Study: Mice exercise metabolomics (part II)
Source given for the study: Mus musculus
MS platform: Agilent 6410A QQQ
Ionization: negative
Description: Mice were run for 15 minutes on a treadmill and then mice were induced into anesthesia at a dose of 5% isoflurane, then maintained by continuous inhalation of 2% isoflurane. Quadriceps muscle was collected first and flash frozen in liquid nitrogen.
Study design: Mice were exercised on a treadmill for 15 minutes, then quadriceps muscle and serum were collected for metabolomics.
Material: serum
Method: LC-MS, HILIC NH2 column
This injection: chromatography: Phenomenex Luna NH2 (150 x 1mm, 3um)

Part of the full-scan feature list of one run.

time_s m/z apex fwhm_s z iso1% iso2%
633 152.886 6.9e2 16 - - -
635 880.028 7.2e2 11 - - -
635 470.255 7.0e2 30 - - -
636 235.182 1.0e3 68 - - -
636 327.017 9.2e2 15 - - -
637 241.218 7.5e2 57 - - -
638 347.091 7.9e2 10 - - -
642 276.055 7.3e2 10 - - -
643 271.160 9.6e2 10 - - -
643 159.845 7.5e2 9 - - -
644 177.036 8.9e2 8 - - -
644 326.025 8.0e2 15 - - -
647 176.047 1.7e3 50 - - -
647 209.935 1.5e3 72 - - -
647 487.285 7.0e2 26 - - -
648 171.139 1.7e3 89 - - -
648 233.925 1.3e3 43 - - -
648 330.923 9.0e2 13 - - -
648 280.987 8.4e2 15 - - -
649 199.172 9.3e2 20 - - -
651 271.157 9.8e2 38 - - -
652 152.941 1.0e3 23 - - -
652 334.151 8.0e2 29 - - -
652 276.053 7.2e2 13 - - -
653 232.999 1.2e3 37 - - -
653 256.239 1.0e3 8 - - -
654 152.884 1.3e3 49 - - -
654 327.018 9.6e2 14 - - -
654 316.064 8.4e2 33 - - -
654 168.837 7.4e2 19 - - -
654 173.958 7.0e2 117 - - -
655 266.805 6.9e2 15 - - -
656 257.927 8.2e2 25 - - -
657 116.967 1.2e3 34 - - -
658 250.980 1.1e3 36 - - -
658 132.920 7.4e2 32 - - -
659 164.836 1.0e3 5 - - -
659 287.912 9.8e2 90 - - -
659 174.955 9.6e2 47 - - -
659 211.932 7.4e2 42 - - -
